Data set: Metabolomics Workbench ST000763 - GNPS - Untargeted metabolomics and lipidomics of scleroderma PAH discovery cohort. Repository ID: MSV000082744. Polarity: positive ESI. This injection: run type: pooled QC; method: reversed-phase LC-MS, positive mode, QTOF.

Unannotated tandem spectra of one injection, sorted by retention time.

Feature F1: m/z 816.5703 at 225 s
| m/z | Rel. Int. |
| ---: | ---: |
| 816.5676 | 1000 |
| 798.5599 | 148 |
| 184.0732 | 110 |
| 716.4807 | 9 |
| 813.9645 | 6 |
| 798.4177 | 5 |

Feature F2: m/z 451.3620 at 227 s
| m/z | Rel. Int. |
| ---: | ---: |
| 59.0634 | 1000 |
| 60.0660 | 260 |
| 434.3666 | 240 |
| 60.0863 | 215 |
| 60.0821 | 190 |
| 392.2823 | 171 |
| 434.1495 | 158 |
| 368.1920 | 145 |
| 391.2531 | 143 |
| 342.0583 | 133 |

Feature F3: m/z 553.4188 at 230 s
| m/z | Rel. Int. |
| ---: | ---: |
| 553.4188 | 1000 |
| 59.0629 | 101 |
| 88.1118 | 22 |

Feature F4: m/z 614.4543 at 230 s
| m/z | Rel. Int. |
| ---: | ---: |
| 614.4581 | 1000 |
| 177.0914 | 348 |
| 415.2331 | 114 |
| 597.5312 | 48 |
| 555.1810 | 44 |
| 133.0644 | 32 |
| 569.3871 | 30 |
| 597.4197 | 26 |
| 555.1547 | 19 |
| 429.2364 | 19 |

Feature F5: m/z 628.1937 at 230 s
| m/z | Rel. Int. |
| ---: | ---: |
| 371.1018 | 1000 |
| 355.0703 | 930 |
| 628.1943 | 592 |
| 445.1198 | 279 |
| 223.0633 | 252 |
| 281.0509 | 219 |
| 266.9989 | 212 |
| 341.0182 | 187 |
| 429.0881 | 168 |
| 297.0830 | 78 |

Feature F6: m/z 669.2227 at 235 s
| m/z | Rel. Int. |
| ---: | ---: |
| 669.2212 | 1000 |
| 616.1781 | 397 |
| 219.1734 | 218 |
| 59.0627 | 175 |
| 652.1541 | 53 |
| 596.3578 | 50 |
| 633.1656 | 50 |
| 609.3864 | 37 |
| 652.3579 | 34 |
| 572.1791 | 32 |

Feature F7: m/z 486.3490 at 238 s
| m/z | Rel. Int. |
| ---: | ---: |
| 88.1134 | 1000 |
| 426.3574 | 370 |
| 451.3964 | 183 |
| 469.4012 | 145 |
| 100.1130 | 127 |
| 433.3749 | 99 |
| 323.2227 | 86 |
| 469.2988 | 83 |
| 433.4160 | 80 |
| 403.1860 | 77 |

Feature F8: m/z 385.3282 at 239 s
| m/z | Rel. Int. |
| ---: | ---: |
| 385.3271 | 1000 |
| 88.1111 | 102 |
| 368.3492 | 92 |
| 325.3030 | 69 |
| 153.1326 | 56 |
| 59.0639 | 53 |
| 241.1640 | 40 |
| 302.1990 | 33 |
| 289.2965 | 33 |
| 195.1833 | 27 |

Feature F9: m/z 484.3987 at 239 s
| m/z | Rel. Int. |
| ---: | ---: |
| 484.3975 | 1000 |
| 425.3584 | 377 |
| 85.0295 | 352 |
| 88.1144 | 245 |
| 145.0978 | 126 |
| 324.2231 | 94 |
| 323.2251 | 94 |
| 109.0965 | 54 |

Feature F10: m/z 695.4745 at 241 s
| m/z | Rel. Int. |
| ---: | ---: |
| 580.5345 | 1000 |
| 219.1761 | 700 |
| 695.4726 | 678 |
| 678.4427 | 400 |
| 635.3610 | 110 |
| 489.1665 | 76 |
| 635.4565 | 68 |
| 404.2180 | 64 |
| 489.1915 | 55 |
| 305.1739 | 47 |

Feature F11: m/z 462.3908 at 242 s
| m/z | Rel. Int. |
| ---: | ---: |
| 462.3958 | 1000 |
| 444.3836 | 584 |
| 445.1205 | 185 |
| 341.0189 | 162 |
| 166.0878 | 73 |
| 296.1721 | 65 |
| 402.3811 | 61 |
| 165.0886 | 49 |
| 427.3690 | 47 |
| 177.0922 | 38 |

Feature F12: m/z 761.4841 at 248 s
| m/z | Rel. Int. |
| ---: | ---: |
| 761.4834 | 1000 |
| 219.1732 | 602 |
| 614.1813 | 94 |
| 744.4564 | 93 |
| 184.0709 | 45 |
| 179.1047 | 37 |
| 701.3881 | 33 |
| 143.1536 | 30 |
| 701.4106 | 29 |
| 743.5469 | 23 |

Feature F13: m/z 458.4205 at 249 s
| m/z | Rel. Int. |
| ---: | ---: |
| 88.1135 | 1000 |
| 458.4186 | 876 |
| 398.2954 | 423 |
| 441.3810 | 163 |
| 413.3215 | 91 |
| 397.2865 | 81 |
| 227.1248 | 49 |

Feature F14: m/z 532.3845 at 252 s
| m/z | Rel. Int. |
| ---: | ---: |
| 532.3780 | 1000 |
| 352.2590 | 451 |
| 351.2590 | 175 |
| 412.2825 | 111 |
| 325.3128 | 80 |
| 412.3091 | 74 |
| 515.3603 | 51 |
| 515.4177 | 51 |
| 413.3226 | 46 |
| 119.0829 | 40 |

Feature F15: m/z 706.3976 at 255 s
| m/z | Rel. Int. |
| ---: | ---: |
| 706.3979 | 1000 |
| 88.1121 | 208 |
| 646.1872 | 116 |
| 646.1317 | 34 |
| 184.0746 | 16 |
| 689.3386 | 14 |
| 671.5452 | 14 |
| 648.5062 | 7 |

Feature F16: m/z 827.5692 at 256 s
| m/z | Rel. Int. |
| ---: | ---: |
| 767.4599 | 1000 |
| 437.3467 | 753 |
| 436.3419 | 504 |
| 437.1920 | 320 |
| 184.0723 | 282 |
| 809.5865 | 253 |
| 391.2822 | 195 |
| 326.2668 | 140 |
| 392.2827 | 120 |
| 768.4471 | 105 |

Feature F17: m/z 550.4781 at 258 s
| m/z | Rel. Int. |
| ---: | ---: |
| 550.4806 | 1000 |
| 490.2549 | 517 |
| 88.1135 | 235 |
| 533.4488 | 178 |
| 515.4453 | 175 |
| 318.1057 | 99 |
| 165.0903 | 83 |
| 429.3876 | 71 |
| 489.2586 | 69 |
| 429.3700 | 69 |

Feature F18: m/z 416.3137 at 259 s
| m/z | Rel. Int. |
| ---: | ---: |
| 416.3101 | 1000 |
| 88.1135 | 858 |
| 135.0793 | 540 |
| 343.2275 | 417 |
| 287.1653 | 358 |
| 191.1414 | 305 |
| 399.2452 | 299 |
| 399.2622 | 208 |
| 333.1743 | 190 |
| 107.0471 | 184 |

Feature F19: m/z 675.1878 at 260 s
| m/z | Rel. Int. |
| ---: | ---: |
| 615.1799 | 1000 |
| 675.1832 | 835 |
| 617.1729 | 564 |
| 616.1742 | 522 |
| 571.1729 | 153 |
| 614.1857 | 102 |
| 544.1596 | 59 |
| 498.1408 | 59 |
| 639.1559 | 51 |
| 556.1644 | 43 |

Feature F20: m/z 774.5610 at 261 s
| m/z | Rel. Int. |
| ---: | ---: |
| 774.5549 | 1000 |
| 756.5508 | 573 |
| 184.0719 | 210 |

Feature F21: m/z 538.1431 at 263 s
| m/z | Rel. Int. |
| ---: | ---: |
| 281.0524 | 1000 |
| 223.0635 | 817 |
| 207.0320 | 500 |
| 538.1493 | 495 |
| 521.1187 | 406 |
| 503.1169 | 128 |
| 299.0602 | 119 |
| 297.0833 | 55 |
| 88.1142 | 55 |
| 265.0213 | 41 |

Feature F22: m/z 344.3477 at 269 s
| m/z | Rel. Int. |
| ---: | ---: |
| 344.3505 | 1000 |
| 327.0772 | 958 |
| 327.0072 | 242 |
| 98.9847 | 104 |
| 250.9980 | 99 |
| 215.0254 | 92 |
| 327.2044 | 89 |
| 174.9917 | 88 |
| 251.0490 | 63 |
| 152.0616 | 47 |

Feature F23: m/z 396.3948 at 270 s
| m/z | Rel. Int. |
| ---: | ---: |
| 59.0632 | 1000 |
| 396.3941 | 816 |
| 338.3479 | 146 |
| 379.3619 | 78 |
| 379.2976 | 61 |
| 155.1035 | 50 |
| 360.3158 | 33 |
| 125.1324 | 32 |
| 313.1978 | 30 |

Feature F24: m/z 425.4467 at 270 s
| m/z | Rel. Int. |
| ---: | ---: |
| 88.1138 | 1000 |
| 425.4517 | 244 |
| 338.2261 | 60 |
| 408.3405 | 44 |

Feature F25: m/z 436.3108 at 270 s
| m/z | Rel. Int. |
| ---: | ---: |
| 149.0233 | 1000 |
| 391.2839 | 960 |
| 419.1646 | 639 |
| 167.0334 | 229 |
| 279.1583 | 154 |
| 376.2903 | 110 |
| 71.0881 | 58 |
| 261.1509 | 55 |
| 419.3065 | 36 |
| 113.1326 | 34 |

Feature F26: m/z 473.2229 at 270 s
| m/z | Rel. Int. |
| ---: | ---: |
| 417.1576 | 1000 |
| 473.2204 | 440 |
| 147.0204 | 128 |
| 361.0961 | 126 |
| 305.0319 | 57 |
| 165.0310 | 51 |
| 229.0015 | 47 |
| 147.1164 | 41 |
| 210.9911 | 34 |

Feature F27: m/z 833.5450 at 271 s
| m/z | Rel. Int. |
| ---: | ---: |
| 833.5366 | 1000 |
| 592.2630 | 178 |
| 417.1584 | 161 |
| 648.3253 | 124 |
| 704.3933 | 94 |
| 219.1756 | 90 |
| 798.5004 | 39 |
| 742.4518 | 39 |
| 486.2202 | 34 |
| 524.2748 | 31 |

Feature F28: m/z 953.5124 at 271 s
| m/z | Rel. Int. |
| ---: | ---: |
| 616.1724 | 1000 |
| 897.2227 | 123 |
| 618.1671 | 51 |
| 269.0987 | 45 |
| 891.2540 | 41 |

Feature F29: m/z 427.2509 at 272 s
| m/z | Rel. Int. |
| ---: | ---: |
| 427.2502 | 1000 |
| 179.0008 | 236 |
| 164.9856 | 125 |
| 247.0638 | 86 |
| 261.0799 | 38 |
| 329.1318 | 27 |
| 323.0405 | 27 |
| 180.9804 | 25 |
| 88.1147 | 19 |
| 184.0743 | 10 |

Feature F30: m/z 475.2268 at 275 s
| m/z | Rel. Int. |
| ---: | ---: |
| 419.1649 | 1000 |
| 475.2285 | 647 |
| 418.1601 | 308 |
| 417.1598 | 181 |
| 335.1748 | 108 |
| 147.0194 | 95 |
| 363.1009 | 75 |
| 361.0999 | 71 |
| 271.2036 | 50 |
| 305.0319 | 48 |

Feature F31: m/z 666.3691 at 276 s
| m/z | Rel. Int. |
| ---: | ---: |
| 621.3090 | 1000 |
| 666.3658 | 837 |
| 509.1833 | 131 |
| 565.2455 | 87 |

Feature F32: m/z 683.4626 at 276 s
| m/z | Rel. Int. |
| ---: | ---: |
| 623.3157 | 1000 |
| 511.1911 | 235 |
| 567.2502 | 211 |
| 622.3137 | 207 |
| 510.1876 | 144 |
| 566.2508 | 76 |
| 624.4354 | 71 |
| 621.3118 | 62 |
| 500.4422 | 38 |
| 455.1292 | 38 |

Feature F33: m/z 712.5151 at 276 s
| m/z | Rel. Int. |
| ---: | ---: |
| 712.5103 | 1000 |
| 621.3068 | 571 |
| 694.3649 | 515 |
| 88.1124 | 383 |
| 571.4388 | 295 |
| 644.3013 | 137 |
| 89.1160 | 113 |
| 695.4654 | 81 |
| 184.0698 | 42 |
| 652.1476 | 39 |

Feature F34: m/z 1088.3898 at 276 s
| m/z | Rel. Int. |
| ---: | ---: |
| 616.1743 | 1000 |
| 1088.3776 | 448 |
| 643.2958 | 102 |
| 644.2957 | 40 |

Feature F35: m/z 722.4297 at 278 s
| m/z | Rel. Int. |
| ---: | ---: |
| 722.4254 | 1000 |
| 621.3083 | 502 |
| 102.1293 | 392 |
| 509.1839 | 37 |
| 565.2437 | 30 |
| 101.1092 | 20 |

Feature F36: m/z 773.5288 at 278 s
| m/z | Rel. Int. |
| ---: | ---: |
| 773.5251 | 1000 |
| 219.1741 | 483 |
| 191.1429 | 110 |
| 184.0746 | 97 |
| 756.4895 | 89 |
| 700.4399 | 33 |
| 153.1391 | 15 |

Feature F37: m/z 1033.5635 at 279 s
| m/z | Rel. Int. |
| ---: | ---: |
| 1033.5634 | 1000 |
| 643.2891 | 885 |
| 413.2659 | 467 |

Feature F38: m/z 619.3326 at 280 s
| m/z | Rel. Int. |
| ---: | ---: |
| 560.1741 | 1000 |
| 509.1819 | 612 |
| 565.2443 | 587 |
| 431.1283 | 480 |
| 453.1270 | 373 |
| 558.1820 | 339 |
| 335.1750 | 88 |

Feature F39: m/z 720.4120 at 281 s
| m/z | Rel. Int. |
| ---: | ---: |
| 720.4139 | 1000 |
| 621.3088 | 84 |
| 100.1128 | 74 |
| 184.0732 | 58 |
| 185.0767 | 10 |
| 702.5607 | 8 |
| 509.1859 | 7 |
| 565.2452 | 7 |

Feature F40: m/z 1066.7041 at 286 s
| m/z | Rel. Int. |
| ---: | ---: |
| 1066.6998 | 1000 |
| 429.3717 | 290 |
| 1049.6724 | 257 |
| 165.0902 | 177 |
| 446.3959 | 40 |
| 445.3911 | 22 |
| 428.3644 | 18 |

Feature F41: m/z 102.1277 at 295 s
| m/z | Rel. Int. |
| ---: | ---: |
| 102.1293 | 1000 |
| 60.0481 | 400 |
| 60.0843 | 267 |
| 58.0677 | 31 |
| 74.0993 | 17 |
| 72.0831 | 12 |

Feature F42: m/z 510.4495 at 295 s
| m/z | Rel. Int. |
| ---: | ---: |
| 510.4454 | 1000 |
| 88.1136 | 520 |
| 184.0719 | 194 |
| 475.4359 | 147 |
| 123.1204 | 112 |
| 269.2479 | 110 |
| 457.4323 | 108 |
| 493.3307 | 75 |
| 493.4122 | 75 |
| 409.2528 | 68 |

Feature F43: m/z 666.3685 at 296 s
| m/z | Rel. Int. |
| ---: | ---: |
| 666.3658 | 1000 |
| 621.3087 | 950 |
| 509.1810 | 104 |
| 565.2481 | 56 |
| 433.1469 | 36 |

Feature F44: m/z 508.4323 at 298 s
| m/z | Rel. Int. |
| ---: | ---: |
| 508.4352 | 1000 |
| 463.3770 | 203 |
| 491.2585 | 172 |
| 491.4509 | 147 |
| 88.1131 | 62 |
| 171.1192 | 44 |
| 89.1172 | 42 |
| 341.2759 | 41 |
| 118.1324 | 36 |
| 165.0944 | 28 |

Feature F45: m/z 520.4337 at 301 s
| m/z | Rel. Int. |
| ---: | ---: |
| 88.1136 | 1000 |
| 520.4263 | 883 |
| 503.3315 | 271 |
| 503.3055 | 261 |
| 363.1575 | 144 |
| 447.2668 | 128 |
| 503.3825 | 102 |
| 460.3850 | 65 |
| 184.0734 | 41 |
| 460.3653 | 32 |

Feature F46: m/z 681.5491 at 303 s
| m/z | Rel. Int. |
| ---: | ---: |
| 681.5474 | 1000 |
| 622.4767 | 282 |
| 498.4818 | 159 |
| 621.3021 | 106 |
| 509.1931 | 43 |
| 565.2345 | 19 |
| 468.4920 | 16 |
| 639.3287 | 16 |
| 565.2531 | 15 |
| 608.4523 | 11 |

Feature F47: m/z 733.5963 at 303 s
| m/z | Rel. Int. |
| ---: | ---: |
| 675.5411 | 1000 |
| 184.0732 | 282 |
| 733.5955 | 161 |

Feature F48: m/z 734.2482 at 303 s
| m/z | Rel. Int. |
| ---: | ---: |
| 676.5441 | 1000 |
| 616.1740 | 987 |
| 184.0732 | 207 |
| 675.5382 | 178 |
| 674.2317 | 129 |
| 734.2513 | 79 |
| 674.2034 | 40 |
| 557.1639 | 36 |
| 185.0746 | 33 |

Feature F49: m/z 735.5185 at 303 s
| m/z | Rel. Int. |
| ---: | ---: |
| 677.5449 | 1000 |
| 617.1783 | 322 |
| 735.5196 | 285 |
| 184.0713 | 232 |
| 697.5266 | 150 |
| 676.5386 | 145 |
| 705.5109 | 91 |
| 638.4463 | 88 |
| 675.2352 | 75 |
| 185.0771 | 55 |

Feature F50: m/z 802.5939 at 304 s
| m/z | Rel. Int. |
| ---: | ---: |
| 802.5847 | 1000 |
| 784.5802 | 655 |
| 184.0722 | 174 |

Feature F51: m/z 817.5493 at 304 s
| m/z | Rel. Int. |
| ---: | ---: |
| 817.5435 | 1000 |
| 688.3909 | 812 |
| 632.3291 | 364 |
| 576.2677 | 217 |
| 744.4559 | 169 |
| 219.1734 | 109 |
| 163.1110 | 76 |
| 800.5225 | 58 |
| 713.4902 | 43 |
| 470.2297 | 36 |

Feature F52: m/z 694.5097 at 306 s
| m/z | Rel. Int. |
| ---: | ---: |
| 579.5340 | 1000 |
| 694.5181 | 746 |
| 664.9795 | 63 |
| 474.4630 | 39 |
| 492.4846 | 38 |
| 74.0987 | 35 |

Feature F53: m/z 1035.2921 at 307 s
| m/z | Rel. Int. |
| ---: | ---: |
| 1035.2852 | 1000 |
| 698.5265 | 500 |
| 895.2297 | 490 |
| 973.4672 | 467 |
| 697.5132 | 425 |
| 697.5420 | 410 |
| 965.3269 | 369 |
| 895.1985 | 271 |
| 857.5871 | 232 |
| 638.4434 | 186 |

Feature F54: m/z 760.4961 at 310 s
| m/z | Rel. Int. |
| ---: | ---: |
| 702.5612 | 1000 |
| 184.0731 | 256 |
| 701.5574 | 91 |
| 185.0762 | 35 |

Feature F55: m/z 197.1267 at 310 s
| m/z | Rel. Int. |
| ---: | ---: |
| 155.0808 | 1000 |
| 113.0326 | 869 |
| 197.1253 | 801 |
| 152.9273 | 153 |
| 155.1142 | 103 |
| 114.9487 | 88 |
| 169.8974 | 54 |

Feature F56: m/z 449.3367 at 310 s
| m/z | Rel. Int. |
| ---: | ---: |
| 449.3388 | 1000 |
| 59.0631 | 869 |
| 419.2415 | 57 |

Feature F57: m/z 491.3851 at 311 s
| m/z | Rel. Int. |
| ---: | ---: |
| 491.3810 | 1000 |
| 101.1093 | 390 |
| 100.1116 | 301 |
| 59.0649 | 178 |
| 56.0603 | 42 |
| 83.0829 | 17 |

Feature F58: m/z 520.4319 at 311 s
| m/z | Rel. Int. |
| ---: | ---: |
| 351.2905 | 1000 |
| 88.1122 | 925 |
| 177.1173 | 725 |
| 133.0896 | 539 |
| 184.0730 | 457 |
| 239.2368 | 401 |
| 351.2745 | 389 |
| 503.3146 | 349 |
| 88.1205 | 316 |
| 369.3179 | 299 |

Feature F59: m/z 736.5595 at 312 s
| m/z | Rel. Int. |
| ---: | ---: |
| 678.5040 | 1000 |
| 736.5529 | 387 |
| 184.0719 | 298 |
| 664.4712 | 118 |
| 540.4821 | 56 |

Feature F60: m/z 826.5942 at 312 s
| m/z | Rel. Int. |
| ---: | ---: |
| 826.5895 | 1000 |
| 808.5853 | 662 |
| 549.4891 | 192 |
| 184.0734 | 188 |
| 436.3372 | 23 |

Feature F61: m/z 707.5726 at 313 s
| m/z | Rel. Int. |
| ---: | ---: |
| 707.5650 | 1000 |
| 648.4919 | 271 |
| 524.5021 | 146 |
| 494.4939 | 32 |
| 500.4839 | 24 |
| 184.0724 | 18 |

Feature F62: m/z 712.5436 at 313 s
| m/z | Rel. Int. |
| ---: | ---: |
| 701.5590 | 1000 |
| 712.5375 | 396 |
| 184.0732 | 358 |
| 664.4680 | 319 |
| 540.4730 | 213 |
| 695.5084 | 145 |
| 702.5662 | 64 |
| 677.5024 | 46 |
| 518.4846 | 31 |

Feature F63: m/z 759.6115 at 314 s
| m/z | Rel. Int. |
| ---: | ---: |
| 701.5570 | 1000 |
| 184.0733 | 265 |
| 759.6105 | 173 |

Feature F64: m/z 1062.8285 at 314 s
| m/z | Rel. Int. |
| ---: | ---: |
| 701.5580 | 1000 |
| 723.5385 | 877 |
| 1062.8177 | 603 |
| 184.0732 | 146 |
| 664.4690 | 146 |
| 702.5654 | 80 |
| 540.4750 | 72 |
| 724.5452 | 59 |

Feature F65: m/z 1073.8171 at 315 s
| m/z | Rel. Int. |
| ---: | ---: |
| 723.5386 | 1000 |
| 1073.8130 | 524 |
| 664.4633 | 146 |
| 724.5378 | 79 |
| 540.4716 | 46 |

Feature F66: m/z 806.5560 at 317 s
| m/z | Rel. Int. |
| ---: | ---: |
| 806.5527 | 1000 |
| 661.4675 | 363 |
| 184.0731 | 181 |
| 724.5458 | 45 |
| 760.5464 | 26 |
| 748.5440 | 26 |
| 706.4617 | 21 |
| 660.4565 | 21 |
| 550.3527 | 17 |
| 662.4705 | 13 |

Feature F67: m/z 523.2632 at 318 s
| m/z | Rel. Int. |
| ---: | ---: |
| 523.2604 | 1000 |
| 159.0803 | 293 |
| 159.0212 | 118 |
| 215.0829 | 98 |
| 107.0522 | 51 |
| 141.0689 | 45 |
| 131.0505 | 41 |
| 131.0868 | 38 |
| 253.1181 | 36 |
| 145.0642 | 29 |

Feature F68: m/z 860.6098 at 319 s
| m/z | Rel. Int. |
| ---: | ---: |
| 860.6019 | 1000 |
| 842.5928 | 957 |
| 518.4903 | 893 |
| 262.2524 | 180 |
| 536.5032 | 162 |
| 500.4807 | 124 |
| 600.5002 | 93 |
| 680.5448 | 49 |
| 264.2680 | 35 |
| 413.2660 | 30 |

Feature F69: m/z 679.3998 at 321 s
| m/z | Rel. Int. |
| ---: | ---: |
| 184.0722 | 1000 |
| 619.1755 | 729 |
| 59.0636 | 512 |
| 621.3435 | 442 |
| 185.0774 | 347 |
| 618.1824 | 134 |
| 186.0703 | 124 |
| 621.3095 | 103 |

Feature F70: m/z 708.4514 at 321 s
| m/z | Rel. Int. |
| ---: | ---: |
| 88.1133 | 1000 |
| 621.3459 | 268 |
| 617.1785 | 202 |
| 184.0770 | 175 |
| 648.1675 | 129 |
| 690.3719 | 103 |
| 506.4922 | 76 |
| 706.1328 | 75 |
| 691.3364 | 74 |
| 649.4834 | 72 |

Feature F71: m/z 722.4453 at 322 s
| m/z | Rel. Int. |
| ---: | ---: |
| 617.1782 | 1000 |
| 184.0734 | 643 |
| 102.1287 | 278 |
| 616.1754 | 264 |
| 704.5248 | 154 |
| 652.4651 | 138 |
| 528.4760 | 124 |
| 618.1727 | 106 |
| 711.5439 | 103 |
| 185.0774 | 103 |

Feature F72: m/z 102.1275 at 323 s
| m/z | Rel. Int. |
| ---: | ---: |
| 102.1294 | 1000 |
| 60.0480 | 492 |
| 60.0842 | 303 |
| 58.0676 | 37 |
| 74.0975 | 19 |

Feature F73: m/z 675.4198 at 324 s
| m/z | Rel. Int. |
| ---: | ---: |
| 675.4213 | 1000 |
| 184.0716 | 266 |
| 615.1762 | 150 |
| 617.1727 | 125 |
| 616.1705 | 59 |
| 657.5279 | 17 |
| 614.1866 | 13 |

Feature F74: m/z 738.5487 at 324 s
| m/z | Rel. Int. |
| ---: | ---: |
| 738.5470 | 1000 |
| 721.5205 | 417 |
| 184.0730 | 131 |
| 721.4329 | 120 |
| 703.5198 | 107 |
| 545.4929 | 84 |
| 403.2423 | 45 |
| 703.4980 | 40 |
| 652.4654 | 31 |
| 281.2514 | 28 |

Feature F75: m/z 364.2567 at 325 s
| m/z | Rel. Int. |
| ---: | ---: |
| 364.2617 | 1000 |
| 162.9469 | 245 |
| 222.0206 | 186 |
| 355.2497 | 177 |
| 118.9261 | 153 |
| 263.1532 | 152 |
| 250.2541 | 136 |
| 239.1517 | 97 |
| 86.1004 | 58 |
| 329.2438 | 57 |

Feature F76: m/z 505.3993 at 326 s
| m/z | Rel. Int. |
| ---: | ---: |
| 505.3995 | 1000 |
| 59.0620 | 522 |
| 470.3646 | 57 |
| 422.1913 | 36 |
| 135.1161 | 21 |

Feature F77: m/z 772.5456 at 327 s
| m/z | Rel. Int. |
| ---: | ---: |
| 772.5458 | 1000 |
| 184.0736 | 132 |
| 712.5456 | 103 |
| 737.5284 | 24 |
| 653.4638 | 20 |
| 711.5379 | 14 |
| 653.4826 | 14 |
| 713.4411 | 9 |
| 529.4796 | 9 |
| 496.3376 | 8 |

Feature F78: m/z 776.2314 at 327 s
| m/z | Rel. Int. |
| ---: | ---: |
| 776.2305 | 1000 |
| 371.1015 | 544 |
| 355.0701 | 516 |
| 445.1204 | 319 |
| 429.0882 | 295 |
| 281.0507 | 254 |
| 341.0173 | 221 |
| 503.1079 | 215 |
| 741.1935 | 204 |
| 266.9980 | 91 |

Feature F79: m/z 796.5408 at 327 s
| m/z | Rel. Int. |
| ---: | ---: |
| 796.5400 | 1000 |
| 613.4789 | 132 |
| 737.4675 | 101 |
| 711.5423 | 58 |
| 652.4678 | 17 |
| 465.2365 | 13 |
| 591.4920 | 11 |
| 528.4627 | 9 |
| 184.0712 | 6 |
| 146.9802 | 5 |

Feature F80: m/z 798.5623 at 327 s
| m/z | Rel. Int. |
| ---: | ---: |
| 798.5582 | 1000 |
| 184.0727 | 127 |
| 391.2831 | 101 |
| 149.0212 | 17 |
| 739.4833 | 14 |
| 615.4927 | 14 |
| 279.1627 | 12 |
| 754.5316 | 9 |
| 739.4476 | 8 |
| 599.4972 | 7 |

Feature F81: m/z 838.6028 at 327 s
| m/z | Rel. Int. |
| ---: | ---: |
| 780.5502 | 1000 |
| 838.6024 | 183 |
| 184.0756 | 106 |
| 753.5182 | 91 |

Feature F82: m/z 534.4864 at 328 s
| m/z | Rel. Int. |
| ---: | ---: |
| 88.1133 | 1000 |
| 143.1565 | 175 |
| 439.1110 | 165 |
| 517.2289 | 95 |
| 517.3300 | 71 |
| 499.3512 | 70 |
| 439.1628 | 66 |
| 106.0901 | 65 |
| 144.1560 | 63 |
| 516.3914 | 48 |

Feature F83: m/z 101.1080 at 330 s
| m/z | Rel. Int. |
| ---: | ---: |
| 101.1088 | 1000 |
| 59.0634 | 447 |
| 84.0896 | 109 |
| 83.0488 | 31 |
| 60.0505 | 26 |
| 83.0880 | 23 |
| 55.0588 | 19 |

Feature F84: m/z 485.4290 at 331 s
| m/z | Rel. Int. |
| ---: | ---: |
| 485.4256 | 1000 |
| 59.0627 | 378 |
| 467.2794 | 222 |
| 450.4309 | 87 |

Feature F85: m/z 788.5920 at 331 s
| m/z | Rel. Int. |
| ---: | ---: |
| 730.5377 | 1000 |
| 788.5883 | 250 |
| 184.0727 | 147 |

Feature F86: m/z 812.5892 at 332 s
| m/z | Rel. Int. |
| ---: | ---: |
| 754.5332 | 1000 |
| 627.5270 | 285 |
| 184.0723 | 186 |
| 752.5209 | 100 |
| 626.5214 | 56 |
| 625.5192 | 32 |

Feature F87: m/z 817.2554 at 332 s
| m/z | Rel. Int. |
| ---: | ---: |
| 730.5354 | 1000 |
| 817.2556 | 157 |
| 184.0730 | 130 |
| 219.1748 | 49 |

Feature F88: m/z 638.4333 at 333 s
| m/z | Rel. Int. |
| ---: | ---: |
| 638.4302 | 1000 |
| 621.3068 | 553 |
| 88.1134 | 281 |
| 509.1856 | 129 |
| 565.2430 | 99 |
| 453.1240 | 36 |
| 335.1759 | 19 |
| 279.1175 | 18 |

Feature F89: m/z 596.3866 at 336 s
| m/z | Rel. Int. |
| ---: | ---: |
| 596.3884 | 1000 |
| 551.3391 | 912 |
| 439.2009 | 483 |
| 495.2624 | 466 |
| 383.1376 | 113 |

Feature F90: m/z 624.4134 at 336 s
| m/z | Rel. Int. |
| ---: | ---: |
| 624.4175 | 1000 |
| 473.3608 | 466 |
| 323.2906 | 264 |
| 74.1004 | 231 |
| 305.2773 | 171 |
| 119.0827 | 139 |
| 133.0662 | 124 |
| 88.1125 | 110 |
| 607.4197 | 97 |
| 149.0262 | 96 |

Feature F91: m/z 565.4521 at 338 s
| m/z | Rel. Int. |
| ---: | ---: |
| 565.4553 | 1000 |
| 489.3927 | 776 |
| 550.4095 | 417 |
| 429.3675 | 307 |
| 59.0640 | 222 |
| 478.2108 | 65 |

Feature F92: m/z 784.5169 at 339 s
| m/z | Rel. Int. |
| ---: | ---: |
| 219.1746 | 1000 |
| 184.0743 | 131 |
| 728.4620 | 34 |
| 766.5410 | 33 |

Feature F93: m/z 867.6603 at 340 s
| m/z | Rel. Int. |
| ---: | ---: |
| 780.5535 | 1000 |
| 590.5143 | 119 |
| 184.0733 | 117 |

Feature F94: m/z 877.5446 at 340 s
| m/z | Rel. Int. |
| ---: | ---: |
| 818.4849 | 1000 |
| 694.4974 | 943 |
| 779.5668 | 833 |
| 502.3258 | 669 |
| 600.5005 | 585 |
| 817.5140 | 569 |
| 778.5505 | 555 |
| 720.4656 | 534 |
| 600.4881 | 487 |
| 819.4753 | 455 |

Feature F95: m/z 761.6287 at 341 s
| m/z | Rel. Int. |
| ---: | ---: |
| 703.5729 | 1000 |
| 184.0737 | 306 |

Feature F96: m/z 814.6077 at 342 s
| m/z | Rel. Int. |
| ---: | ---: |
| 756.5521 | 1000 |
| 814.6005 | 167 |
| 184.0730 | 129 |
| 755.4586 | 37 |
| 631.4651 | 33 |

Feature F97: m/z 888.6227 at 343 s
| m/z | Rel. Int. |
| ---: | ---: |
| 830.5650 | 1000 |
| 888.6194 | 207 |
| 611.5373 | 175 |
| 184.0734 | 96 |
| 871.5691 | 58 |
| 628.5352 | 49 |

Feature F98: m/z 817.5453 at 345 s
| m/z | Rel. Int. |
| ---: | ---: |
| 817.5397 | 1000 |
| 219.1742 | 341 |
| 744.4585 | 151 |
| 759.5611 | 85 |
| 179.1049 | 82 |
| 519.2660 | 52 |
| 688.3873 | 41 |
| 184.0746 | 40 |
| 703.5718 | 28 |
| 800.5384 | 27 |

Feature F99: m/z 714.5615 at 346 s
| m/z | Rel. Int. |
| ---: | ---: |
| 703.5739 | 1000 |
| 666.4791 | 373 |
| 184.0734 | 353 |
| 542.4871 | 198 |
| 573.4875 | 121 |
| 704.5753 | 103 |

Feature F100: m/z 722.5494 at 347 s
| m/z | Rel. Int. |
| ---: | ---: |
| 722.5458 | 1000 |
| 520.5086 | 88 |
| 502.4973 | 82 |
| 693.0060 | 73 |
| 682.4494 | 33 |
| 462.7988 | 21 |
| 184.0748 | 16 |
| 280.2650 | 12 |
| 720.2307 | 12 |
| 693.5042 | 11 |
